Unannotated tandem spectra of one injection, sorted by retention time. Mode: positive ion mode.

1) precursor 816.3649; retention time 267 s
122.9391 ; intensité 118
125.0567 ; intensité 103
175.1131 ; intensité 101
193.0492 ; intensité 465
310.8894 ; intensité 110
341.0718 ; intensité 122
385.0941 ; intensité 999
386.1013 ; intensité 226
429.1146 ; intensité 277
430.1144 ; intensité 200
540.2221 ; intensité 106
745.4471 ; intensité 96
775.3514 ; intensité 103
799.3466 ; intensité 202
813.4201 ; intensité 148
813.5212 ; intensité 127
814.4476 ; intensité 101
816.3679 ; intensité 783

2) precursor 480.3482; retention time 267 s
117.0933 ; intensité 32
133.0840 ; intensité 55
135.1196 ; intensité 33
164.1538 ; intensité 29
177.1233 ; intensité 40
199.1267 ; intensité 37
224.1544 ; intensité 34
251.1777 ; intensité 48
255.2122 ; intensité 45
271.1729 ; intensité 31
358.2190 ; intensité 32
362.2455 ; intensité 29
368.1870 ; intensité 32
393.1512 ; intensité 32
435.0291 ; intensité 35
445.3031 ; intensité 29
478.3383 ; intensité 108
480.3467 ; intensité 999

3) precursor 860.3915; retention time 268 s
193.0543 ; intensité 185
213.1213 ; intensité 136
215.0276 ; intensité 121
319.1244 ; intensité 150
385.0887 ; intensité 999
386.0930 ; intensité 214
429.1164 ; intensité 326
440.2094 ; intensité 127
446.2316 ; intensité 121
473.1499 ; intensité 214
761.8508 ; intensité 124
783.5042 ; intensité 121
802.8591 ; intensité 162
812.0115 ; intensité 159
843.3674 ; intensité 205
844.3508 ; intensité 121
856.4443 ; intensité 199
860.3983 ; intensité 661

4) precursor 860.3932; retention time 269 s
133.1098 ; intensité 90
155.0708 ; intensité 92
196.1243 ; intensité 94
237.0746 ; intensité 236
263.0919 ; intensité 96
271.1673 ; intensité 127
281.1007 ; intensité 96
359.0787 ; intensité 140
385.0909 ; intensité 999
386.1015 ; intensité 127
389.7527 ; intensité 96
429.1031 ; intensité 92
430.1256 ; intensité 140
473.1537 ; intensité 140
758.9946 ; intensité 98
845.3831 ; intensité 103
857.4838 ; intensité 96
860.3889 ; intensité 566

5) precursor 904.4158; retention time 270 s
89.0565 ; intensité 199
210.1350 ; intensité 109
237.0798 ; intensité 107
255.2104 ; intensité 126
305.3742 ; intensité 135
339.1956 ; intensité 104
341.0659 ; intensité 135
385.0953 ; intensité 999
386.0945 ; intensité 208
427.1803 ; intensité 126
429.1157 ; intensité 390
473.1349 ; intensité 123
644.0317 ; intensité 140
645.3823 ; intensité 107
887.4009 ; intensité 152
900.9102 ; intensité 112
901.5605 ; intensité 118
904.4233 ; intensité 474

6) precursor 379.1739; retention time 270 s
81.0697 ; intensité 81
99.0833 ; intensité 165
121.1044 ; intensité 97
137.0477 ; intensité 75
155.0853 ; intensité 105
157.0843 ; intensité 77
159.1165 ; intensité 77
169.1280 ; intensité 75
243.1226 ; intensité 77
257.1298 ; intensité 70
271.7125 ; intensité 70
301.1650 ; intensité 112
302.1709 ; intensité 72
319.1522 ; intensité 92
321.1658 ; intensité 70
328.1414 ; intensité 75
377.1911 ; intensité 108
379.1703 ; intensité 999

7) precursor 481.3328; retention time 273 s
163.1451 ; intensité 466
173.1337 ; intensité 637
177.1693 ; intensité 233
199.1436 ; intensité 331
203.1804 ; intensité 435
213.1588 ; intensité 228
223.1512 ; intensité 253
227.1776 ; intensité 310
228.1702 ; intensité 233
316.1915 ; intensité 243
332.7137 ; intensité 280
375.3024 ; intensité 321
435.3019 ; intensité 223
443.3152 ; intensité 316
455.3204 ; intensité 285
467.2964 ; intensité 253
478.3243 ; intensité 999
479.2885 ; intensité 357

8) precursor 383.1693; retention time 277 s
93.0673 ; intensité 44
109.1025 ; intensité 48
121.1011 ; intensité 200
122.1021 ; intensité 62
133.0990 ; intensité 41
161.1312 ; intensité 93
211.7687 ; intensité 41
256.1161 ; intensité 31
263.1231 ; intensité 38
321.1655 ; intensité 175
323.1447 ; intensité 181
324.1532 ; intensité 64
339.1262 ; intensité 35
340.2907 ; intensité 43
367.0848 ; intensité 41
381.1361 ; intensité 57
381.1888 ; intensité 557
383.1650 ; intensité 999

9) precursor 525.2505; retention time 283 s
133.0995 ; intensité 143
143.0869 ; intensité 113
145.1017 ; intensité 275
149.1331 ; intensité 103
157.0985 ; intensité 120
253.1967 ; intensité 222
254.1996 ; intensité 117
255.2143 ; intensité 100
295.1660 ; intensité 113
351.1631 ; intensité 927
352.1603 ; intensité 177
385.2282 ; intensité 96
405.1871 ; intensité 90
462.2199 ; intensité 96
465.2023 ; intensité 100
507.2401 ; intensité 154
511.3470 ; intensité 117
525.2431 ; intensité 999

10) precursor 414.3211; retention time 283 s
87.0799 ; intensité 61
99.0795 ; intensité 62
116.0671 ; intensité 68
124.1105 ; intensité 59
157.0976 ; intensité 66
187.1534 ; intensité 68
204.1759 ; intensité 69
296.2594 ; intensité 64
307.2556 ; intensité 75
329.2235 ; intensité 62
368.2326 ; intensité 73
368.3170 ; intensité 999
369.3188 ; intensité 207
389.2281 ; intensité 93
396.3199 ; intensité 93
397.3176 ; intensité 71
407.1432 ; intensité 61
414.3233 ; intensité 388

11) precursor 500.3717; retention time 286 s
100.0774 ; intensité 100
109.0647 ; intensité 49
128.0711 ; intensité 999
129.0760 ; intensité 85
145.0987 ; intensité 88
167.0698 ; intensité 49
186.0289 ; intensité 66
229.1600 ; intensité 52
236.1797 ; intensité 61
279.0441 ; intensité 51
339.2827 ; intensité 66
356.3170 ; intensité 57
463.3309 ; intensité 51
465.3199 ; intensité 54
483.2195 ; intensité 52
498.3325 ; intensité 54
498.3593 ; intensité 81
500.3756 ; intensité 888

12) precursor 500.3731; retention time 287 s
89.0577 ; intensité 94
100.0731 ; intensité 55
102.0687 ; intensité 47
128.0712 ; intensité 999
129.0716 ; intensité 154
185.1297 ; intensité 59
205.1669 ; intensité 38
239.0952 ; intensité 38
279.0401 ; intensité 38
280.2439 ; intensité 47
324.6790 ; intensité 44
333.0681 ; intensité 44
444.9305 ; intensité 42
455.3061 ; intensité 45
461.2238 ; intensité 46
497.2513 ; intensité 105
497.3291 ; intensité 44
500.3723 ; intensité 898

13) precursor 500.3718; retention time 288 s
89.0612 ; intensité 78
100.0750 ; intensité 90
128.0711 ; intensité 999
129.0703 ; intensité 82
149.0936 ; intensité 162
203.1431 ; intensité 101
205.1591 ; intensité 97
225.1105 ; intensité 74
271.0173 ; intensité 84
301.1643 ; intensité 93
330.2378 ; intensité 101
332.2018 ; intensité 103
425.2047 ; intensité 76
459.3785 ; intensité 82
463.7415 ; intensité 107
483.3540 ; intensité 95
498.2971 ; intensité 88
500.3757 ; intensité 963

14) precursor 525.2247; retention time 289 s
81.0724 ; intensité 62
111.9704 ; intensité 63
119.0872 ; intensité 73
125.0907 ; intensité 66
131.0871 ; intensité 106
145.1014 ; intensité 168
203.1441 ; intensité 99
204.1540 ; intensité 175
225.1238 ; intensité 102
227.1725 ; intensité 62
243.1732 ; intensité 68
345.1659 ; intensité 105
405.1884 ; intensité 94
465.2109 ; intensité 201
466.2086 ; intensité 70
522.2979 ; intensité 84
523.3348 ; intensité 77
525.2294 ; intensité 999

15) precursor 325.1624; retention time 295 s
81.0709 ; intensité 65
82.9954 ; intensité 52
84.9606 ; intensité 60
117.0648 ; intensité 52
119.0824 ; intensité 45
139.1137 ; intensité 65
177.0926 ; intensité 60
183.1400 ; intensité 52
187.1535 ; intensité 50
207.1392 ; intensité 45
211.1406 ; intensité 45
231.1224 ; intensité 65
265.1408 ; intensité 172
285.1371 ; intensité 58
287.9049 ; intensité 45
298.2333 ; intensité 72
323.1773 ; intensité 169
325.1623 ; intensité 999

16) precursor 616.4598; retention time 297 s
133.0840 ; intensité 313
149.1325 ; intensité 224
185.9524 ; intensité 249
230.2462 ; intensité 345
245.9406 ; intensité 441
287.9479 ; intensité 313
290.9240 ; intensité 252
291.2160 ; intensité 345
413.9750 ; intensité 228
477.9858 ; intensité 220
540.0116 ; intensité 316
558.0094 ; intensité 391
599.4341 ; intensité 231
600.4490 ; intensité 238
613.2711 ; intensité 420
613.3295 ; intensité 238
614.4093 ; intensité 220
616.4677 ; intensité 999

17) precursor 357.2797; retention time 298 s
81.0335 ; intensité 81
81.0652 ; intensité 91
93.0688 ; intensité 164
95.0869 ; intensité 121
107.0885 ; intensité 106
113.0580 ; intensité 88
121.1050 ; intensité 113
135.1155 ; intensité 96
156.0752 ; intensité 91
161.1351 ; intensité 179
195.1398 ; intensité 131
215.1766 ; intensité 108
242.2379 ; intensité 83
254.2474 ; intensité 151
261.1866 ; intensité 106
263.1790 ; intensité 101
339.2661 ; intensité 148
357.2805 ; intensité 999

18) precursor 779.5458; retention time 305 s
145.1007 ; intensité 52
199.1487 ; intensité 62
213.1639 ; intensité 43
215.1791 ; intensité 54
309.2580 ; intensité 516
310.2615 ; intensité 87
325.2537 ; intensité 121
337.2534 ; intensité 167
338.2528 ; intensité 41
355.2629 ; intensité 609
356.2667 ; intensité 161
371.2585 ; intensité 211
372.2620 ; intensité 81
373.2738 ; intensité 679
374.2795 ; intensité 171
389.2688 ; intensité 149
391.2840 ; intensité 999
392.2878 ; intensité 240

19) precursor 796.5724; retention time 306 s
309.2573 ; intensité 42
325.2527 ; intensité 327
326.2557 ; intensité 71
353.2476 ; intensité 110
355.2623 ; intensité 48
371.2585 ; intensité 718
372.2618 ; intensité 206
373.2732 ; intensité 86
389.2690 ; intensité 453
390.2728 ; intensité 119
391.2834 ; intensité 118
406.2951 ; intensité 647
407.2989 ; intensité 182
408.3054 ; intensité 66
411.2512 ; intensité 999
412.2543 ; intensité 200
413.2644 ; intensité 81
426.2532 ; intensité 49

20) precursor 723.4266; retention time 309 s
297.2476 ; intensité 45
315.2520 ; intensité 34
325.2590 ; intensité 31
335.2207 ; intensité 69
337.2346 ; intensité 90
371.2605 ; intensité 105
389.2704 ; intensité 45
390.2639 ; intensité 33
411.2498 ; intensité 999
412.2563 ; intensité 280
413.2562 ; intensité 103
445.2247 ; intensité 41

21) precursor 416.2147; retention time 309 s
107.0846 ; intensité 45
119.0850 ; intensité 999
120.0886 ; intensité 142
135.0780 ; intensité 123
391.1444 ; intensité 40

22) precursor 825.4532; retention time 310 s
119.0843 ; intensité 104
133.0848 ; intensité 50
135.0808 ; intensité 75
281.1384 ; intensité 38
290.2667 ; intensité 35
371.2601 ; intensité 60
372.2634 ; intensité 36
389.2709 ; intensité 32
397.3188 ; intensité 36
409.2253 ; intensité 58
436.2207 ; intensité 31
437.1941 ; intensité 999
438.1983 ; intensité 291
439.1896 ; intensité 32

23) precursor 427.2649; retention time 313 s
216.0621 ; intensité 71
254.2511 ; intensité 106
285.2427 ; intensité 999
286.2461 ; intensité 298
365.2132 ; intensité 50
382.3343 ; intensité 104
408.2566 ; intensité 187
409.2580 ; intensité 60
427.2635 ; intensité 181

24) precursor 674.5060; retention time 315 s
89.0596 ; intensité 164
91.0518 ; intensité 120
117.0920 ; intensité 378
133.0831 ; intensité 221
139.1129 ; intensité 161
175.1363 ; intensité 211
176.1439 ; intensité 120
233.1767 ; intensité 252
340.7299 ; intensité 117
357.1470 ; intensité 170
405.1653 ; intensité 132
555.2971 ; intensité 161
639.7346 ; intensité 154
655.9919 ; intensité 158
657.3786 ; intensité 173
657.4733 ; intensité 369
671.3794 ; intensité 132
674.5093 ; intensité 999

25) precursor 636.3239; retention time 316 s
143.0876 ; intensité 100
157.0979 ; intensité 155
171.1185 ; intensité 126
199.1479 ; intensité 999
200.1512 ; intensité 271
257.1875 ; intensité 402
259.1685 ; intensité 430
260.1725 ; intensité 105
319.1920 ; intensité 365
320.1917 ; intensité 106
377.2365 ; intensité 148
497.2727 ; intensité 96
499.2496 ; intensité 189
557.3026 ; intensité 157
558.3115 ; intensité 109
559.2739 ; intensité 910
560.2791 ; intensité 383
579.2706 ; intensité 108

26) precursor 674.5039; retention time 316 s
99.0431 ; intensité 83
117.0898 ; intensité 467
131.0726 ; intensité 107
133.0838 ; intensité 111
155.0126 ; intensité 77
163.1524 ; intensité 109
175.1329 ; intensité 224
233.1791 ; intensité 81
292.2209 ; intensité 103
330.2074 ; intensité 117
344.1468 ; intensité 98
351.1903 ; intensité 83
398.1747 ; intensité 85
657.4775 ; intensité 209
658.4879 ; intensité 188
671.2876 ; intensité 81
671.4632 ; intensité 126
674.5079 ; intensité 999

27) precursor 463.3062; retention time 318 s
95.0479 ; intensité 156
99.0418 ; intensité 152
121.1033 ; intensité 202
135.0808 ; intensité 140
147.1210 ; intensité 173
153.1282 ; intensité 144
205.1596 ; intensité 368
253.1955 ; intensité 438
265.1768 ; intensité 202
271.2042 ; intensité 746
272.2035 ; intensité 154
289.2131 ; intensité 631
290.2254 ; intensité 140
325.1980 ; intensité 347
398.3032 ; intensité 142
416.3193 ; intensité 513
417.3188 ; intensité 214
463.3113 ; intensité 999

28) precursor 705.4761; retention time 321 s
135.1167 ; intensité 34
161.1346 ; intensité 37
195.1375 ; intensité 34
215.1788 ; intensité 51
243.2117 ; intensité 40
261.1818 ; intensité 53
275.1996 ; intensité 39
337.2497 ; intensité 44
339.2694 ; intensité 76
355.2625 ; intensité 107
357.2792 ; intensité 999
358.2838 ; intensité 254
373.2724 ; intensité 109
375.2839 ; intensité 42

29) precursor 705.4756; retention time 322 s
135.1165 ; intensité 62
147.1147 ; intensité 67
161.1331 ; intensité 82
195.1420 ; intensité 59
213.1613 ; intensité 57
215.1815 ; intensité 79
247.1708 ; intensité 72
261.1833 ; intensité 56
337.2547 ; intensité 150
339.2628 ; intensité 87
355.2623 ; intensité 471
356.2688 ; intensité 160
357.2790 ; intensité 999
358.2827 ; intensité 367
373.2712 ; intensité 511
374.2772 ; intensité 126
375.2886 ; intensité 112
423.1740 ; intensité 57

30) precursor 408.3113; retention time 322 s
79.0546 ; intensité 215
149.1331 ; intensité 830
169.1215 ; intensité 140
228.1842 ; intensité 127
238.2482 ; intensité 107
241.1619 ; intensité 115
285.2252 ; intensité 142
289.1779 ; intensité 129
329.1992 ; intensité 349
337.2543 ; intensité 386
338.2583 ; intensité 131
355.2645 ; intensité 999
356.2673 ; intensité 342
357.2838 ; intensité 238
373.2761 ; intensité 728
374.2762 ; intensité 269
405.1671 ; intensité 246
408.3147 ; intensité 686

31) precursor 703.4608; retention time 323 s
159.1174 ; intensité 61
173.1331 ; intensité 66
185.1333 ; intensité 55
201.1629 ; intensité 67
211.1465 ; intensité 53
213.1606 ; intensité 57
247.1687 ; intensité 110
267.2115 ; intensité 62
337.2514 ; intensité 234
338.2507 ; intensité 59
339.2667 ; intensité 72
355.2649 ; intensité 959
356.2644 ; intensité 214
357.2780 ; intensité 999
358.2809 ; intensité 204
373.2299 ; intensité 51
373.2731 ; intensité 879
374.2757 ; intensité 225

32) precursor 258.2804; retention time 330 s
89.0730 ; intensité 63
136.9259 ; intensité 40
154.9357 ; intensité 40
210.9689 ; intensité 56
212.2411 ; intensité 63
228.9074 ; intensité 59
228.9753 ; intensité 56
235.9617 ; intensité 38
240.2590 ; intensité 54
241.1479 ; intensité 52
258.2806 ; intensité 999

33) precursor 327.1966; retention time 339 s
91.0518 ; intensité 270
129.0707 ; intensité 137
133.0918 ; intensité 120
139.0746 ; intensité 141
147.1207 ; intensité 332
149.0448 ; intensité 145
173.0055 ; intensité 133
185.0237 ; intensité 328
199.0292 ; intensité 133
205.0648 ; intensité 124
227.0650 ; intensité 145
251.0529 ; intensité 124
263.1410 ; intensité 162
293.1377 ; intensité 129
293.2013 ; intensité 199
312.1816 ; intensité 129
325.2487 ; intensité 170
327.1967 ; intensité 999

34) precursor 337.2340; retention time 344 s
133.0882 ; intensité 186
149.1264 ; intensité 63
152.1007 ; intensité 96
173.1285 ; intensité 79
177.0202 ; intensité 49
178.0848 ; intensité 74
179.0828 ; intensité 74
204.1849 ; intensité 107
215.1769 ; intensité 60
259.1185 ; intensité 96
289.2176 ; intensité 77
316.2664 ; intensité 77
327.7124 ; intensité 63
328.2307 ; intensité 79
333.9465 ; intensité 63
337.2350 ; intensité 999

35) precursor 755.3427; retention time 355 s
133.0870 ; intensité 62
145.0988 ; intensité 70
157.1016 ; intensité 66
253.1949 ; intensité 151
254.2016 ; intensité 189
313.2102 ; intensité 128
453.2542 ; intensité 73
633.3214 ; intensité 73
635.3058 ; intensité 100
636.3106 ; intensité 108
675.3474 ; intensité 82
695.3224 ; intensité 272
696.3284 ; intensité 118
751.3983 ; intensité 90
752.3972 ; intensité 95
753.3692 ; intensité 418
753.4949 ; intensité 293
755.3488 ; intensité 999

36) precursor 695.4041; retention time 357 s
120.0807 ; intensité 479
133.0862 ; intensité 70
142.0869 ; intensité 108
172.0427 ; intensité 125
255.2094 ; intensité 73
267.1344 ; intensité 234
282.2252 ; intensité 84
299.1370 ; intensité 92
315.2312 ; intensité 89
375.2540 ; intensité 63
422.1362 ; intensité 95
466.1615 ; intensité 75
575.3188 ; intensité 62
615.3348 ; intensité 57
637.3235 ; intensité 86
677.3946 ; intensité 999
678.4017 ; intensité 278
679.3921 ; intensité 120

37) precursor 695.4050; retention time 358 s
120.0803 ; intensité 525
142.0876 ; intensité 92
182.0272 ; intensité 89
212.2365 ; intensité 72
249.1249 ; intensité 71
255.1115 ; intensité 111
267.1346 ; intensité 356
282.2220 ; intensité 99
299.1398 ; intensité 191
315.2313 ; intensité 71
319.1089 ; intensité 75
418.2001 ; intensité 92
422.1415 ; intensité 114
615.3423 ; intensité 122
677.3950 ; intensité 999
678.3969 ; intensité 562
679.3907 ; intensité 149
692.3915 ; intensité 82

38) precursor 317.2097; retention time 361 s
81.0712 ; intensité 53
109.0630 ; intensité 52
111.1171 ; intensité 55
121.1017 ; intensité 61
122.0785 ; intensité 57
167.0851 ; intensité 53
188.9230 ; intensité 73
199.1430 ; intensité 53
216.1468 ; intensité 53
223.9929 ; intensité 61
225.1604 ; intensité 59
235.0853 ; intensité 68
254.2462 ; intensité 411
297.2984 ; intensité 61
298.3133 ; intensité 239
299.3119 ; intensité 87
306.1915 ; intensité 68
317.2098 ; intensité 999

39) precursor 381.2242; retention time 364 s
121.1010 ; intensité 44
147.1195 ; intensité 46
155.0909 ; intensité 54
177.0185 ; intensité 76
196.1794 ; intensité 51
209.1321 ; intensité 53
215.1698 ; intensité 68
243.2274 ; intensité 62
261.1857 ; intensité 51
319.3143 ; intensité 51
321.2085 ; intensité 195
341.2094 ; intensité 62
347.2541 ; intensité 79
348.2539 ; intensité 53
359.2250 ; intensité 180
363.2455 ; intensité 72
379.2862 ; intensité 201
381.2192 ; intensité 999

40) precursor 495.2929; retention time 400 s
89.0574 ; intensité 77
109.0990 ; intensité 24
133.0853 ; intensité 121
149.1311 ; intensité 22
177.1129 ; intensité 53
221.1344 ; intensité 51
301.2060 ; intensité 20
327.2035 ; intensité 30
375.2508 ; intensité 168
376.2524 ; intensité 60
407.2000 ; intensité 20
435.2726 ; intensité 195
436.2747 ; intensité 53
437.2854 ; intensité 20
484.3564 ; intensité 24
492.3031 ; intensité 45
493.3111 ; intensité 127
495.2951 ; intensité 999

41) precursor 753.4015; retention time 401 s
89.0604 ; intensité 129
131.0705 ; intensité 88
133.0867 ; intensité 167
145.1022 ; intensité 69
453.2960 ; intensité 145
454.3037 ; intensité 64
511.3448 ; intensité 77
513.3180 ; intensité 124
573.3428 ; intensité 114
633.3619 ; intensité 249
691.4082 ; intensité 148
693.3879 ; intensité 295
694.3829 ; intensité 98
750.4656 ; intensité 82
751.3191 ; intensité 64
751.4288 ; intensité 470
751.5226 ; intensité 369
753.4019 ; intensité 999

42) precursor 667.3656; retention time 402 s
89.0604 ; intensité 133
133.0872 ; intensité 136
229.1947 ; intensité 64
325.2696 ; intensité 60
427.2852 ; intensité 68
485.3282 ; intensité 73
487.2999 ; intensité 126
545.3541 ; intensité 59
547.3265 ; intensité 138
548.3229 ; intensité 74
605.3704 ; intensité 74
607.3474 ; intensité 268
608.3499 ; intensité 116
663.4648 ; intensité 81
664.4152 ; intensité 71
664.4743 ; intensité 114
665.3862 ; intensité 327
667.3640 ; intensité 999

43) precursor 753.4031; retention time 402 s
89.0597 ; intensité 123
119.0842 ; intensité 54
123.1176 ; intensité 64
133.0879 ; intensité 94
453.2942 ; intensité 73
513.3176 ; intensité 83
571.3248 ; intensité 56
573.3434 ; intensité 170
633.3593 ; intensité 219
691.4063 ; intensité 118
693.3873 ; intensité 138
694.3823 ; intensité 83
749.4122 ; intensité 50
750.4268 ; intensité 49
750.4982 ; intensité 92
751.4246 ; intensité 392
751.5227 ; intensité 290
753.4045 ; intensité 999

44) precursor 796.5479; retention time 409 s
89.0593 ; intensité 25
133.0849 ; intensité 39
177.1121 ; intensité 14
255.2321 ; intensité 33
792.5944 ; intensité 87
793.5945 ; intensité 46
794.5214 ; intensité 15
794.5492 ; intensité 13
796.5485 ; intensité 999

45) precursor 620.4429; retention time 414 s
245.9364 ; intensité 41
246.9224 ; intensité 38
255.2312 ; intensité 36
274.9320 ; intensité 29
287.9467 ; intensité 37
289.9429 ; intensité 35
329.9595 ; intensité 32
331.9549 ; intensité 60
351.9590 ; intensité 45
393.9698 ; intensité 65
413.9740 ; intensité 32
455.9895 ; intensité 32
475.9948 ; intensité 46
477.9890 ; intensité 49
540.0067 ; intensité 129
558.0201 ; intensité 52
617.4922 ; intensité 32
620.4435 ; intensité 999

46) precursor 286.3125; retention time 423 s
109.1029 ; intensité 119
112.1214 ; intensité 80
151.1499 ; intensité 45
267.2622 ; intensité 72
268.2958 ; intensité 61
269.2981 ; intensité 61
284.3342 ; intensité 95
286.3101 ; intensité 999

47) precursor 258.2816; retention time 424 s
116.1070 ; intensité 66
211.9284 ; intensité 38
215.2487 ; intensité 60
241.2243 ; intensité 32
256.2637 ; intensité 174
258.2803 ; intensité 999

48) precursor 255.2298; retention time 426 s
83.0924 ; intensité 403
84.0749 ; intensité 477
85.1014 ; intensité 388
88.0757 ; intensité 358
89.0615 ; intensité 432
97.1027 ; intensité 373
107.0826 ; intensité 358
108.0922 ; intensité 597
121.0973 ; intensité 939
127.1035 ; intensité 388
136.1186 ; intensité 507
183.0796 ; intensité 313
212.2416 ; intensité 477
219.2109 ; intensité 999
223.2041 ; intensité 537
236.2002 ; intensité 253
237.2233 ; intensité 656

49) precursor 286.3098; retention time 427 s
95.0816 ; intensité 49
113.0583 ; intensité 58
131.0856 ; intensité 47
151.0754 ; intensité 49
155.1413 ; intensité 47
231.1013 ; intensité 51
268.2968 ; intensité 140
284.2934 ; intensité 53
284.3215 ; intensité 113
286.3068 ; intensité 999

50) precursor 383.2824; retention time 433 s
100.0360 ; intensité 107
109.1024 ; intensité 157
123.1174 ; intensité 74
137.1294 ; intensité 114
143.0859 ; intensité 84
145.0422 ; intensité 87
156.0168 ; intensité 77
157.0451 ; intensité 94
165.1695 ; intensité 154
181.1587 ; intensité 124
192.1826 ; intensité 110
235.1523 ; intensité 84
254.2865 ; intensité 77
261.2645 ; intensité 80
345.3212 ; intensité 124
381.0169 ; intensité 87
381.3305 ; intensité 244
383.2773 ; intensité 999

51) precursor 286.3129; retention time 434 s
85.0999 ; intensité 999
95.0853 ; intensité 568
124.1198 ; intensité 392
145.1028 ; intensité 451
167.1372 ; intensité 470
215.1270 ; intensité 725
244.2330 ; intensité 627
261.2496 ; intensité 568
263.2420 ; intensité 392
268.3000 ; intensité 313
269.1689 ; intensité 372
284.3310 ; intensité 333

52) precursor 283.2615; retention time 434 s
83.0809 ; intensité 179
90.0659 ; intensité 166
91.0516 ; intensité 154
95.0833 ; intensité 228
97.1044 ; intensité 364
103.0760 ; intensité 204
123.1155 ; intensité 370
129.9321 ; intensité 185
138.1202 ; intensité 142
149.1333 ; intensité 148
163.1490 ; intensité 148
172.1669 ; intensité 154
193.1980 ; intensité 179
201.1834 ; intensité 197
212.2041 ; intensité 166
242.2883 ; intensité 166
243.2310 ; intensité 999
281.6942 ; intensité 240

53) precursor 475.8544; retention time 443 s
83.0879 ; intensité 180
89.0602 ; intensité 999
90.0616 ; intensité 221
98.9848 ; intensité 279
127.1510 ; intensité 202
133.0864 ; intensité 756
149.1332 ; intensité 164
177.1148 ; intensité 355
188.1023 ; intensité 360
199.1227 ; intensité 183
243.1554 ; intensité 240
265.1664 ; intensité 243
283.2634 ; intensité 273
284.2695 ; intensité 210
293.2268 ; intensité 197
362.2253 ; intensité 213
443.3532 ; intensité 229
459.2866 ; intensité 158

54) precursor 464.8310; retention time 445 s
85.1019 ; intensité 202
89.0597 ; intensité 703
124.0807 ; intensité 218
133.0883 ; intensité 928
165.0918 ; intensité 809
166.0932 ; intensité 401
177.1128 ; intensité 594
188.1027 ; intensité 292
199.1081 ; intensité 212
205.1224 ; intensité 254
210.1168 ; intensité 324
340.2086 ; intensité 447
351.1981 ; intensité 507
377.2250 ; intensité 238
427.3554 ; intensité 999
449.3884 ; intensité 283
456.3237 ; intensité 630
456.8236 ; intensité 267

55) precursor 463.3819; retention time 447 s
85.1004 ; intensité 96
97.1028 ; intensité 93
125.1339 ; intensité 56
149.0988 ; intensité 47
151.0724 ; intensité 49
163.1076 ; intensité 47
165.0918 ; intensité 474
166.0887 ; intensité 98
175.1346 ; intensité 61
177.0906 ; intensité 58
177.1129 ; intensité 53
205.1225 ; intensité 191
210.1213 ; intensité 43
317.2465 ; intensité 46
351.1756 ; intensité 57
427.2990 ; intensité 42
427.3564 ; intensité 999
428.3573 ; intensité 124

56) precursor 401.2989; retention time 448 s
85.0991 ; intensité 80
89.0605 ; intensité 187
102.0666 ; intensité 86
119.0709 ; intensité 95
120.0818 ; intensité 153
125.1407 ; intensité 107
133.0871 ; intensité 86
148.0751 ; intensité 132
175.1523 ; intensité 89
177.1098 ; intensité 110
247.1720 ; intensité 116
266.2997 ; intensité 120
283.1087 ; intensité 86
283.2627 ; intensité 999
358.2900 ; intensité 89
377.0051 ; intensité 83
392.3098 ; intensité 83
399.2630 ; intensité 113

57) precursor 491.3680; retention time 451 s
87.0494 ; intensité 37
101.0948 ; intensité 39
131.0720 ; intensité 42
133.0865 ; intensité 72
145.1254 ; intensité 38
155.0997 ; intensité 51
177.1118 ; intensité 98
283.1705 ; intensité 31
283.2629 ; intensité 999
284.2657 ; intensité 249
313.7640 ; intensité 37
398.7734 ; intensité 48
399.2737 ; intensité 51
482.8671 ; intensité 41
483.3578 ; intensité 30

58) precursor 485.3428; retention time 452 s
85.0999 ; intensité 104
89.0549 ; intensité 140
99.0796 ; intensité 66
102.0673 ; intensité 68
113.1316 ; intensité 62
124.0822 ; intensité 64
126.0208 ; intensité 64
133.0874 ; intensité 176
146.0970 ; intensité 72
177.1084 ; intensité 112
246.2288 ; intensité 70
309.1891 ; intensité 81
313.2723 ; intensité 93
336.3266 ; intensité 72
367.3028 ; intensité 85
377.2226 ; intensité 68
442.3173 ; intensité 64
485.3450 ; intensité 999

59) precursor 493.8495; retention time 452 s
89.0586 ; intensité 147
101.0961 ; intensité 81
133.0838 ; intensité 141
145.1234 ; intensité 93
177.1108 ; intensité 82
210.1122 ; intensité 83
283.1755 ; intensité 172
283.2623 ; intensité 999
284.2643 ; intensité 196
333.1913 ; intensité 62
398.7742 ; intensité 56
455.3307 ; intensité 62
457.3122 ; intensité 74
477.3813 ; intensité 102
485.3409 ; intensité 52
491.3826 ; intensité 54
491.8809 ; intensité 160
493.8460 ; intensité 122

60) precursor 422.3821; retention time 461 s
85.1026 ; intensité 66
89.0587 ; intensité 107
99.1171 ; intensité 47
113.1326 ; intensité 32
123.0489 ; intensité 37
133.0849 ; intensité 178
195.1245 ; intensité 342
361.3304 ; intensité 39
405.2331 ; intensité 33
405.3595 ; intensité 999
406.3578 ; intensité 152
422.3827 ; intensité 47

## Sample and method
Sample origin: Homo sapiens
Acquired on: maXis
Preparation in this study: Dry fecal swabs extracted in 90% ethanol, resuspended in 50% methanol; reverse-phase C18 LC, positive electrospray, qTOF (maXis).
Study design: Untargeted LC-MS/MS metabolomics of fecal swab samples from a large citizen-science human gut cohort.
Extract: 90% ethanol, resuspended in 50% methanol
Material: feces
Project: AmericanGut3K dataset
